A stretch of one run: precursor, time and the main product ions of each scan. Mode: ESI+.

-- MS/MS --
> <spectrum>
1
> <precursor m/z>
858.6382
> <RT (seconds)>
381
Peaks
(316.1941 m/z, 999)
(317.1971 m/z, 170)
(318.1995 m/z, 20)
(587.4153 m/z, 19)
(757.4903 m/z, 18)
(758.4929 m/z, 63)
(759.4943 m/z, 20)

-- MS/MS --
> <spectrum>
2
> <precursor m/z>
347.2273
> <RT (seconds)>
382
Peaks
(136.9263 m/z, 110)
(249.1230 m/z, 48)
(266.1853 m/z, 36)
(284.1964 m/z, 47)
(302.2079 m/z, 31)
(347.2257 m/z, 999)

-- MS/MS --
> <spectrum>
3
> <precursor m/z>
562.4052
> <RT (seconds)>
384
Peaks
(89.0610 m/z, 435)
(121.0665 m/z, 331)
(133.0876 m/z, 817)
(165.0931 m/z, 394)
(177.1148 m/z, 353)
(219.1777 m/z, 863)
(263.2053 m/z, 999)
(264.2086 m/z, 214)
(294.2090 m/z, 210)
(545.3781 m/z, 254)

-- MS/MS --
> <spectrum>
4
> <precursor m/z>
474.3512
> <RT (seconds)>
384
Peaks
(89.0612 m/z, 176)
(121.0664 m/z, 314)
(133.0880 m/z, 230)
(165.0933 m/z, 273)
(219.1778 m/z, 357)
(263.2043 m/z, 264)
(313.2798 m/z, 463)
(359.2117 m/z, 148)
(433.2400 m/z, 999)
(434.2442 m/z, 183)

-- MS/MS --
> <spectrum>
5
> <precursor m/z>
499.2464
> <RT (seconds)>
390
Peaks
(238.1059 m/z, 169)
(306.1339 m/z, 74)
(320.1493 m/z, 233)
(338.1599 m/z, 714)
(339.1630 m/z, 163)
(346.1290 m/z, 63)
(380.2071 m/z, 999)
(381.2107 m/z, 274)
(406.1872 m/z, 510)
(407.1906 m/z, 149)

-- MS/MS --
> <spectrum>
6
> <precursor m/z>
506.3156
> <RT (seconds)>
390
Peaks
(156.0764 m/z, 29)
(195.0050 m/z, 165)
(311.1273 m/z, 27)
(313.2807 m/z, 77)
(314.2799 m/z, 35)
(456.2797 m/z, 22)
(456.7754 m/z, 43)
(491.3061 m/z, 29)
(503.3437 m/z, 33)
(506.3150 m/z, 999)

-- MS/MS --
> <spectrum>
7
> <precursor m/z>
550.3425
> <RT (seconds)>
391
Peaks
(87.0456 m/z, 22)
(133.0872 m/z, 33)
(233.1934 m/z, 23)
(262.9274 m/z, 22)
(287.1577 m/z, 20)
(392.2075 m/z, 20)
(500.2973 m/z, 46)
(535.3301 m/z, 53)
(547.3730 m/z, 33)
(550.3424 m/z, 999)

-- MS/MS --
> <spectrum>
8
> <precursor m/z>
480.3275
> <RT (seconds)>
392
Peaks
(121.0689 m/z, 50)
(133.0915 m/z, 33)
(135.1233 m/z, 22)
(155.0176 m/z, 25)
(233.2016 m/z, 22)
(308.3088 m/z, 99)
(339.3040 m/z, 624)
(340.3088 m/z, 145)
(478.3023 m/z, 999)
(478.8035 m/z, 500)

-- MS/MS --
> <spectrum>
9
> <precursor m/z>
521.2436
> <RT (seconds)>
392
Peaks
(89.0633 m/z, 566)
(121.0693 m/z, 812)
(133.0910 m/z, 842)
(177.1195 m/z, 533)
(233.1991 m/z, 889)
(277.2278 m/z, 370)
(407.2223 m/z, 521)
(451.2498 m/z, 546)
(495.2782 m/z, 392)
(519.3218 m/z, 999)

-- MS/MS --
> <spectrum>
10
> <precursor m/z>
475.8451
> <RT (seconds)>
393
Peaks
(89.0670 m/z, 507)
(121.0746 m/z, 999)
(133.0967 m/z, 597)
(147.0924 m/z, 244)
(165.1051 m/z, 258)
(177.1269 m/z, 237)
(233.2097 m/z, 490)
(277.2395 m/z, 208)
(407.2390 m/z, 173)
(451.2695 m/z, 197)

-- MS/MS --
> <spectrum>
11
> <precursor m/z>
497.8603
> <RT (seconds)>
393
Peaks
(89.0670 m/z, 596)
(102.0759 m/z, 201)
(121.0746 m/z, 999)
(133.0969 m/z, 734)
(147.0927 m/z, 262)
(165.1047 m/z, 316)
(177.1268 m/z, 215)
(184.0887 m/z, 369)
(233.2094 m/z, 542)
(277.2391 m/z, 229)

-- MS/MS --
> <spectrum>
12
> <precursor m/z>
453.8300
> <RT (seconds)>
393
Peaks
(89.0671 m/z, 387)
(93.0773 m/z, 128)
(102.0761 m/z, 110)
(121.0747 m/z, 999)
(133.0969 m/z, 377)
(147.0929 m/z, 163)
(165.1051 m/z, 175)
(177.1275 m/z, 97)
(233.2099 m/z, 240)
(277.2389 m/z, 80)

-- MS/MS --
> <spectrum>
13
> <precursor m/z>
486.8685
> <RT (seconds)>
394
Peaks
(89.0670 m/z, 521)
(121.0748 m/z, 999)
(133.0967 m/z, 638)
(147.0924 m/z, 257)
(165.1049 m/z, 262)
(177.1273 m/z, 237)
(233.2093 m/z, 576)
(277.2402 m/z, 256)
(407.2393 m/z, 180)
(451.2691 m/z, 228)

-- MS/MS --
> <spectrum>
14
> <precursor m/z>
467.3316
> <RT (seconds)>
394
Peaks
(89.0670 m/z, 403)
(102.0759 m/z, 133)
(121.0745 m/z, 999)
(133.0966 m/z, 460)
(147.0925 m/z, 222)
(165.1042 m/z, 289)
(177.1277 m/z, 146)
(233.2099 m/z, 401)
(277.2401 m/z, 189)
(407.2390 m/z, 120)

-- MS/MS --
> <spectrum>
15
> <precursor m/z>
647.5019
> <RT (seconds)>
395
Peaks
(89.0684 m/z, 446)
(121.0765 m/z, 316)
(133.0989 m/z, 781)
(147.0949 m/z, 260)
(165.1073 m/z, 329)
(177.1300 m/z, 291)
(233.2134 m/z, 979)
(234.2169 m/z, 177)
(277.2440 m/z, 999)
(278.2477 m/z, 215)

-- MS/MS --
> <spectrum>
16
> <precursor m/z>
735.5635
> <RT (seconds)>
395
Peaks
(89.0683 m/z, 460)
(121.0765 m/z, 219)
(133.0989 m/z, 898)
(147.0949 m/z, 205)
(165.1073 m/z, 252)
(177.1297 m/z, 362)
(233.2134 m/z, 814)
(234.2168 m/z, 151)
(277.2440 m/z, 999)
(278.2477 m/z, 207)

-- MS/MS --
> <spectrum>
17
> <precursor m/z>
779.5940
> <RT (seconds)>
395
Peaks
(89.0684 m/z, 460)
(121.0765 m/z, 190)
(133.0989 m/z, 981)
(147.0949 m/z, 204)
(165.1073 m/z, 232)
(177.1297 m/z, 413)
(233.2135 m/z, 775)
(234.2169 m/z, 137)
(277.2440 m/z, 999)
(278.2478 m/z, 208)

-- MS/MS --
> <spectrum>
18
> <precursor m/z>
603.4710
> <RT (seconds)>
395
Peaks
(89.0684 m/z, 436)
(121.0766 m/z, 383)
(133.0989 m/z, 693)
(147.0948 m/z, 272)
(165.1073 m/z, 350)
(177.1302 m/z, 231)
(233.2134 m/z, 999)
(234.2169 m/z, 186)
(277.2440 m/z, 918)
(278.2479 m/z, 197)

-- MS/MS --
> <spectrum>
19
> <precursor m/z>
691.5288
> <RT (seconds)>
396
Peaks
(89.0679 m/z, 457)
(121.0759 m/z, 259)
(133.0981 m/z, 822)
(147.0941 m/z, 239)
(165.1063 m/z, 273)
(177.1288 m/z, 330)
(233.2121 m/z, 884)
(234.2155 m/z, 165)
(277.2424 m/z, 999)
(278.2462 m/z, 215)

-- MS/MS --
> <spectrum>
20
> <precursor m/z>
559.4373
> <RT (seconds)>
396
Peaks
(89.0679 m/z, 390)
(121.0759 m/z, 462)
(133.0981 m/z, 569)
(147.0940 m/z, 275)
(165.1063 m/z, 378)
(177.1294 m/z, 178)
(233.2120 m/z, 999)
(234.2155 m/z, 185)
(277.2424 m/z, 780)
(278.2462 m/z, 171)

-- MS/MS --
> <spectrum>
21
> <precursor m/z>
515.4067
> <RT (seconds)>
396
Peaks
(89.0679 m/z, 360)
(121.0758 m/z, 620)
(133.0981 m/z, 455)
(147.0940 m/z, 300)
(165.1062 m/z, 424)
(177.1303 m/z, 131)
(233.2119 m/z, 999)
(234.2156 m/z, 183)
(277.2423 m/z, 641)
(278.2460 m/z, 141)

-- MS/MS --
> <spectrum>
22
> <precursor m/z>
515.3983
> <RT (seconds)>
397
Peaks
(89.0665 m/z, 407)
(121.0739 m/z, 628)
(133.0960 m/z, 462)
(147.0916 m/z, 305)
(165.1036 m/z, 431)
(177.1277 m/z, 126)
(233.2081 m/z, 999)
(234.2116 m/z, 187)
(277.2378 m/z, 643)
(278.2415 m/z, 139)

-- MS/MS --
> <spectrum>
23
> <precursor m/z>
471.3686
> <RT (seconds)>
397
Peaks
(89.0665 m/z, 393)
(121.0739 m/z, 917)
(133.0960 m/z, 388)
(147.0916 m/z, 331)
(165.1036 m/z, 548)
(209.1333 m/z, 133)
(233.2081 m/z, 999)
(234.2113 m/z, 183)
(277.2379 m/z, 504)
(278.2414 m/z, 115)

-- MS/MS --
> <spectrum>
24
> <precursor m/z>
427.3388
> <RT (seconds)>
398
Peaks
(89.0664 m/z, 287)
(121.0739 m/z, 999)
(133.0958 m/z, 248)
(147.0914 m/z, 242)
(165.1035 m/z, 501)
(209.1333 m/z, 101)
(233.2079 m/z, 596)
(234.2112 m/z, 117)
(277.2378 m/z, 239)
(315.2045 m/z, 129)

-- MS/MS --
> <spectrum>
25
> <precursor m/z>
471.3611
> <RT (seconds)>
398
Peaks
(89.0650 m/z, 438)
(121.0719 m/z, 966)
(133.0938 m/z, 394)
(147.0891 m/z, 357)
(165.1010 m/z, 520)
(209.1298 m/z, 116)
(233.2044 m/z, 999)
(234.2075 m/z, 183)
(277.2332 m/z, 499)
(278.2368 m/z, 109)

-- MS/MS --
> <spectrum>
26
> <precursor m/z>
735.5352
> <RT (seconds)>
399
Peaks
(89.0650 m/z, 450)
(121.0718 m/z, 216)
(133.0938 m/z, 898)
(147.0892 m/z, 203)
(165.1010 m/z, 246)
(177.1229 m/z, 372)
(233.2045 m/z, 830)
(234.2078 m/z, 146)
(277.2333 m/z, 999)
(278.2369 m/z, 210)

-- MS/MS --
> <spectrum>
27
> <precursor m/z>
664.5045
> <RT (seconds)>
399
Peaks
(89.0651 m/z, 405)
(121.0717 m/z, 218)
(133.0938 m/z, 899)
(165.1010 m/z, 311)
(177.1230 m/z, 420)
(233.2044 m/z, 736)
(277.2333 m/z, 999)
(278.2370 m/z, 207)
(647.4767 m/z, 355)
(664.5042 m/z, 408)

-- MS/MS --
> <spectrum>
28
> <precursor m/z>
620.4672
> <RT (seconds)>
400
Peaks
(89.0638 m/z, 412)
(121.0704 m/z, 265)
(133.0919 m/z, 823)
(165.0987 m/z, 346)
(177.1205 m/z, 377)
(233.2014 m/z, 772)
(277.2298 m/z, 999)
(278.2333 m/z, 200)
(603.4397 m/z, 319)
(620.4671 m/z, 245)

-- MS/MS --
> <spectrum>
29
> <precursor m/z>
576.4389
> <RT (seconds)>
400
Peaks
(89.0639 m/z, 423)
(121.0703 m/z, 345)
(133.0919 m/z, 821)
(165.0987 m/z, 443)
(177.1207 m/z, 351)
(233.2012 m/z, 854)
(277.2297 m/z, 999)
(278.2334 m/z, 222)
(447.2802 m/z, 236)
(559.4111 m/z, 314)

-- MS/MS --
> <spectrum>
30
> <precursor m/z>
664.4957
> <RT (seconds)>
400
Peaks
(89.0638 m/z, 424)
(121.0704 m/z, 210)
(133.0920 m/z, 919)
(165.0987 m/z, 287)
(177.1206 m/z, 432)
(233.2014 m/z, 683)
(277.2298 m/z, 999)
(278.2336 m/z, 220)
(647.4677 m/z, 346)
(664.4954 m/z, 409)

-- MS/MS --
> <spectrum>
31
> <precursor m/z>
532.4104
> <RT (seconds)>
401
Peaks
(89.0638 m/z, 423)
(121.0702 m/z, 520)
(133.0920 m/z, 740)
(147.0872 m/z, 261)
(165.0988 m/z, 579)
(177.1211 m/z, 320)
(233.2015 m/z, 949)
(277.2296 m/z, 999)
(403.2524 m/z, 410)
(515.3829 m/z, 290)

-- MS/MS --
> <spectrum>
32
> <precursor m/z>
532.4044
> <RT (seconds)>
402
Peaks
(89.0627 m/z, 485)
(121.0689 m/z, 554)
(133.0905 m/z, 797)
(147.0857 m/z, 267)
(165.0969 m/z, 598)
(177.1186 m/z, 320)
(233.1986 m/z, 997)
(277.2264 m/z, 999)
(403.2478 m/z, 414)
(515.3773 m/z, 287)

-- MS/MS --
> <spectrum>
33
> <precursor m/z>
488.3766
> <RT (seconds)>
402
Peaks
(89.0627 m/z, 425)
(121.0687 m/z, 812)
(133.0905 m/z, 677)
(147.0858 m/z, 280)
(165.0967 m/z, 800)
(177.1188 m/z, 276)
(209.1247 m/z, 274)
(233.1986 m/z, 999)
(277.2263 m/z, 816)
(359.2193 m/z, 652)

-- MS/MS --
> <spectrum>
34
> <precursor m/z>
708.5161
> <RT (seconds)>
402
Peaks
(89.0627 m/z, 425)
(133.0905 m/z, 964)
(147.0855 m/z, 184)
(165.0967 m/z, 270)
(177.1187 m/z, 484)
(233.1987 m/z, 644)
(277.2265 m/z, 999)
(278.2301 m/z, 200)
(691.4883 m/z, 364)
(708.5152 m/z, 580)

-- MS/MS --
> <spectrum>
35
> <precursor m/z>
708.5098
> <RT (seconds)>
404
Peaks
(89.0620 m/z, 453)
(121.0676 m/z, 199)
(133.0892 m/z, 999)
(165.0954 m/z, 285)
(177.1171 m/z, 449)
(233.1966 m/z, 588)
(277.2243 m/z, 930)
(278.2280 m/z, 208)
(691.4823 m/z, 340)
(708.5089 m/z, 563)

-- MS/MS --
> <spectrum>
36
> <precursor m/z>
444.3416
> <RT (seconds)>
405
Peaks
(89.0614 m/z, 276)
(121.0671 m/z, 999)
(133.0880 m/z, 414)
(147.0829 m/z, 205)
(165.0945 m/z, 674)
(209.1211 m/z, 218)
(233.1947 m/z, 539)
(277.2213 m/z, 311)
(315.1865 m/z, 633)
(316.1897 m/z, 150)

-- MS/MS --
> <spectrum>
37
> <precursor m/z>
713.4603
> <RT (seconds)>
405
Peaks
(89.0617 m/z, 5)
(133.0875 m/z, 8)
(278.2228 m/z, 5)
(710.5105 m/z, 5)
(713.4606 m/z, 999)

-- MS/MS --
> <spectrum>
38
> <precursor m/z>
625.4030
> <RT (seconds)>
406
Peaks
(477.9975 m/z, 7)
(540.0161 m/z, 17)
(558.0277 m/z, 6)
(622.0391 m/z, 168)
(623.0422 m/z, 43)
(625.4030 m/z, 999)

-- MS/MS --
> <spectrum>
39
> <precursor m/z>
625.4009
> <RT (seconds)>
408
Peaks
(393.9764 m/z, 9)
(413.9829 m/z, 8)
(455.9952 m/z, 10)
(475.9995 m/z, 13)
(477.9979 m/z, 20)
(540.0153 m/z, 45)
(558.0245 m/z, 16)
(622.0375 m/z, 363)
(623.0402 m/z, 87)
(625.4009 m/z, 999)

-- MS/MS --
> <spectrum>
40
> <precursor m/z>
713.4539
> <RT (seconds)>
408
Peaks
(89.0603 m/z, 6)
(133.0871 m/z, 14)
(177.1141 m/z, 6)
(277.2185 m/z, 6)
(278.2218 m/z, 6)
(683.4148 m/z, 6)
(710.5071 m/z, 7)
(711.4396 m/z, 6)
(713.4543 m/z, 999)

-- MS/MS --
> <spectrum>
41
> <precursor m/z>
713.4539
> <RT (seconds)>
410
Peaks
(89.0608 m/z, 13)
(133.0883 m/z, 6)
(177.1141 m/z, 6)
(683.4072 m/z, 5)
(711.4481 m/z, 6)
(713.4537 m/z, 999)

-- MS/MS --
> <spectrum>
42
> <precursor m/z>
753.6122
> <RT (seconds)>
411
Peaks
(135.1179 m/z, 77)
(149.1339 m/z, 100)
(163.1498 m/z, 95)
(177.1654 m/z, 74)
(195.1406 m/z, 108)
(249.1880 m/z, 78)
(323.2777 m/z, 110)
(341.2883 m/z, 171)
(359.2990 m/z, 999)
(360.3025 m/z, 278)

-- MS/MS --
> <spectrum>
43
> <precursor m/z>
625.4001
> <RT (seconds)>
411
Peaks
(393.9762 m/z, 23)
(455.9939 m/z, 24)
(475.9998 m/z, 27)
(477.9953 m/z, 47)
(540.0135 m/z, 117)
(541.0161 m/z, 22)
(558.0239 m/z, 39)
(622.0363 m/z, 999)
(623.0389 m/z, 264)
(625.4000 m/z, 685)

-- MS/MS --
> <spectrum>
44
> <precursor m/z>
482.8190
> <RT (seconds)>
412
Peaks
(89.0627 m/z, 999)
(121.0660 m/z, 910)
(133.0873 m/z, 607)
(177.1114 m/z, 467)
(247.2088 m/z, 853)
(313.2756 m/z, 848)
(407.2004 m/z, 532)
(421.2735 m/z, 616)
(451.2402 m/z, 548)
(462.3079 m/z, 462)

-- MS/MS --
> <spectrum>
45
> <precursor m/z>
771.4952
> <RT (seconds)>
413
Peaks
(133.0858 m/z, 8)
(291.2347 m/z, 6)
(399.2910 m/z, 22)
(768.5412 m/z, 7)
(771.4961 m/z, 999)

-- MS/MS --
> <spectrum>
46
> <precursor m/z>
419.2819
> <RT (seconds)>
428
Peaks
(137.0617 m/z, 112)
(277.0873 m/z, 28)
(293.1382 m/z, 29)
(295.0958 m/z, 25)
(321.2042 m/z, 21)
(333.1715 m/z, 19)
(339.2253 m/z, 28)
(340.2303 m/z, 20)
(390.3627 m/z, 21)
(419.2820 m/z, 999)

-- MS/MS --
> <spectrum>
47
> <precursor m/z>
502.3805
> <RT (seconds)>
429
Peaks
(121.0661 m/z, 999)
(122.0663 m/z, 279)
(133.0860 m/z, 427)
(135.0826 m/z, 468)
(165.0918 m/z, 526)
(233.1929 m/z, 397)
(247.2100 m/z, 315)
(277.2161 m/z, 342)
(291.2334 m/z, 296)
(500.2999 m/z, 553)

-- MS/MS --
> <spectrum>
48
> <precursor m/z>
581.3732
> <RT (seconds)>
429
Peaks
(101.0592 m/z, 11)
(133.0853 m/z, 12)
(579.3585 m/z, 305)
(581.3722 m/z, 999)

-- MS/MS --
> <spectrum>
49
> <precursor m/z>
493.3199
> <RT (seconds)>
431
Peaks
(155.0085 m/z, 16)
(155.0709 m/z, 22)
(171.0680 m/z, 23)
(200.0996 m/z, 20)
(343.2264 m/z, 21)
(345.2430 m/z, 20)
(491.3030 m/z, 208)
(493.3189 m/z, 999)

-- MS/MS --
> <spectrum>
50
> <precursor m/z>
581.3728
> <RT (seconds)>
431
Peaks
(223.0970 m/z, 13)
(317.2090 m/z, 13)
(321.2427 m/z, 12)
(579.3572 m/z, 780)
(581.3715 m/z, 999)

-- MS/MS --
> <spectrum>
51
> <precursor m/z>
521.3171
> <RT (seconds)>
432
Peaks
(86.0973 m/z, 34)
(104.1073 m/z, 210)
(125.0004 m/z, 32)
(184.0751 m/z, 999)
(185.0784 m/z, 31)
(341.3038 m/z, 40)
(506.3711 m/z, 29)
(518.3793 m/z, 38)
(519.3853 m/z, 25)
(521.3203 m/z, 238)

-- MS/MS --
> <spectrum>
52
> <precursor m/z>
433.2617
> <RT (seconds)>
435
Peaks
(137.0593 m/z, 24)
(321.1337 m/z, 56)
(337.2030 m/z, 27)
(355.1841 m/z, 24)
(430.3267 m/z, 51)
(431.2863 m/z, 24)
(431.3325 m/z, 54)
(433.2622 m/z, 999)

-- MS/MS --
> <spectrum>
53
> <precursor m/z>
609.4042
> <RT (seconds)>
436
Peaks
(89.0599 m/z, 16)
(151.0744 m/z, 27)
(343.2281 m/z, 15)
(405.1949 m/z, 14)
(481.3775 m/z, 22)
(607.3916 m/z, 277)
(607.8923 m/z, 178)
(609.4058 m/z, 999)

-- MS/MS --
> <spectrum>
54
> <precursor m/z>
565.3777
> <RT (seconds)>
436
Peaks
(128.9542 m/z, 12)
(133.0838 m/z, 9)
(546.3268 m/z, 17)
(563.3666 m/z, 186)
(563.8676 m/z, 112)
(565.3790 m/z, 999)

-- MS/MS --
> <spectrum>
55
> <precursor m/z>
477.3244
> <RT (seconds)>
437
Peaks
(109.1032 m/z, 19)
(121.1029 m/z, 14)
(127.0365 m/z, 14)
(128.9534 m/z, 13)
(163.1477 m/z, 18)
(165.0918 m/z, 29)
(199.0952 m/z, 26)
(201.1669 m/z, 14)
(203.1833 m/z, 13)
(477.3236 m/z, 999)

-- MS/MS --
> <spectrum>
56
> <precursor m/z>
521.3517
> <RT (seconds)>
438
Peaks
(128.9561 m/z, 20)
(133.0868 m/z, 22)
(135.1176 m/z, 21)
(184.0742 m/z, 113)
(343.2305 m/z, 17)
(481.3679 m/z, 106)
(482.3782 m/z, 33)
(519.3380 m/z, 256)
(519.8419 m/z, 104)
(521.3513 m/z, 999)

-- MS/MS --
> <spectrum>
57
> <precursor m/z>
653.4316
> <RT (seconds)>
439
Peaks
(233.1880 m/z, 17)
(651.4193 m/z, 26)
(653.4304 m/z, 999)

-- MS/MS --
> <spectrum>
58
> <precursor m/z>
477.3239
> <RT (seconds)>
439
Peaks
(89.0621 m/z, 29)
(93.0695 m/z, 28)
(186.0879 m/z, 38)
(201.0739 m/z, 28)
(307.1111 m/z, 36)
(337.1633 m/z, 30)
(363.1747 m/z, 31)
(475.3095 m/z, 219)
(475.8194 m/z, 84)
(477.3243 m/z, 999)

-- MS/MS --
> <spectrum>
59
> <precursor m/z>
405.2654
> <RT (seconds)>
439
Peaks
(129.0213 m/z, 109)
(139.0019 m/z, 67)
(151.0766 m/z, 54)
(293.1419 m/z, 60)
(403.2533 m/z, 103)
(405.2658 m/z, 999)

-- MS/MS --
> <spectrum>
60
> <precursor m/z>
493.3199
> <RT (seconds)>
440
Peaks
(89.0599 m/z, 33)
(133.0878 m/z, 29)
(177.1128 m/z, 27)
(491.3073 m/z, 88)
(493.3196 m/z, 999)

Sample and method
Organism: Homo sapiens
Instrument: maXis
Preparation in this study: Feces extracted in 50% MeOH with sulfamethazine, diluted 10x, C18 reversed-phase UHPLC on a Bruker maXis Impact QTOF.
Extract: 50% methanol
Treatment: with buffer
Method: C18 RP-UHPLC, Bruker maXis Impact
Material: feces
Clinical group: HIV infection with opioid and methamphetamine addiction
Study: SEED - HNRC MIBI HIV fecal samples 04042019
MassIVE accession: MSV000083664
